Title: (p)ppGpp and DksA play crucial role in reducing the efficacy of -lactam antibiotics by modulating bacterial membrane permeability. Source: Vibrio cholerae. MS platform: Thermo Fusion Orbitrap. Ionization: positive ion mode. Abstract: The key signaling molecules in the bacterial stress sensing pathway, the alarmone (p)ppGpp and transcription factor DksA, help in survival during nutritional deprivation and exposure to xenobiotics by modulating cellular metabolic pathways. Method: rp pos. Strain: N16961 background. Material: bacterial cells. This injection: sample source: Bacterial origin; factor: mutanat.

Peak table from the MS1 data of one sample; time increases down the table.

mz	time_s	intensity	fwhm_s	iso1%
282.2792	630	2.2e4	14	-
328.3211	630	1.9e4	11	-
284.3313	632	4.2e4	11	-
506.1967	632	2.3e4	5	-
466.5347	632	2.2e4	19	-
471.4158	632	2.0e4	9	-
355.2845	632	1.8e4	14	-
263.2370	632	9.7e3	7	-
457.4364	634	3.4e4	11	-
577.3577	634	1.7e4	12	-
517.4209	634	1.5e4	9	-
337.2350	634	1.0e4	14	-
447.3467	635	3.8e4	18	35
319.2242	635	2.9e4	16	-
431.1549	635	2.6e4	12	-
415.1825	635	1.9e4	11	-
330.2098	635	1.2e4	7	-
414.4303	635	1.2e4	11	-
581.3675	635	1.1e4	9	-
652.5713	635	1.1e4	12	-
397.2925	635	1.0e4	9	-
469.3287	637	3.1e4	12	-
341.1999	637	2.8e4	7	-
257.1900	637	1.6e4	42	-
506.8658	637	1.2e4	7	-
401.1671	637	1.1e4	7	-
442.3011	637	8.7e3	7	-
728.5884	637	8.3e3	7	-
531.4078	639	3.9e4	16	33
553.3897	639	3.0e4	12	-
434.2667	639	3.0e4	9	-
369.2313	639	2.8e4	9	-
580.4445	639	2.5e4	7	-
575.4897	639	1.9e4	9	-
277.1799	639	7.4e3	21	-
677.4951	641	3.0e4	27	-
493.8587	641	2.8e4	9	-
253.2164	641	2.5e4	9	-
409.2350	641	2.0e4	5	-
696.9744	641	1.4e4	34	121
641.6272	641	1.4e4	34	-
205.1950	641	1.0e4	12	-
610.6121	641	8.6e3	16	-
307.1904	642	3.5e4	9	-
329.1724	642	3.2e4	9	-
319.2844	642	2.7e4	11	-
764.4168	642	1.4e4	21	-
285.2214	642	7.4e3	16	-
359.7089	644	3.1e4	25	-
664.6977	644	1.4e4	12	-
664.2845	644	1.2e4	27	-
708.9717	644	1.0e4	7	-
371.7089	646	3.9e4	16	49
707.4643	646	2.1e4	14	90
440.2772	646	1.9e4	11	-
675.4745	646	1.1e4	11	74
381.2976	646	8.4e3	7	-
120.9807	646	7.8e3	12	-
695.4646	648	4.0e4	14	79
275.2007	648	3.8e4	9	-
703.4509	648	2.6e4	12	62
409.3288	648	2.6e4	7	-
683.4654	648	2.4e4	14	74
323.2193	648	2.3e4	11	-
352.7391	648	1.8e4	18	-
687.9786	648	1.7e4	11	-
693.3175	648	1.2e4	11	-
669.0665	648	1.1e4	11	-
301.2164	648	1.1e4	23	-
596.5092	648	1.0e4	7	-
640.6243	650	2.7e4	41	-
697.9827	650	9.5e3	16	-
200.2009	651	2.7e4	7	-
694.4565	651	1.5e4	20	100
399.2720	651	1.4e4	14	-
316.2847	651	1.3e4	9	-
788.4154	651	1.1e4	12	-
727.4607	653	3.8e4	9	48
328.2847	653	3.7e4	9	-
282.2792	653	3.0e4	11	-
414.3215	653	2.9e4	7	-
573.4000	653	2.3e4	7	-
373.7627	653	1.8e4	44	48
709.9835	653	1.3e4	18	-
466.2928	655	3.6e4	7	-
617.4267	655	2.2e4	7	-
485.3474	655	1.9e4	7	-
327.2522	655	1.8e4	11	-
682.4552	655	1.3e4	9	104
247.2057	655	1.1e4	16	-
383.3158	655	9.9e3	11	-
120.0198	655	8.6e3	21	-
337.1825	657	3.7e4	7	-
445.1705	657	1.8e4	11	-
745.5012	657	1.1e4	12	-
588.5022	657	1.1e4	25	-
255.0588	657	9.0e3	25	-
740.5451	657	8.9e3	11	-
342.7262	658	4.3e4	16	56
752.5204	658	4.2e4	23	42
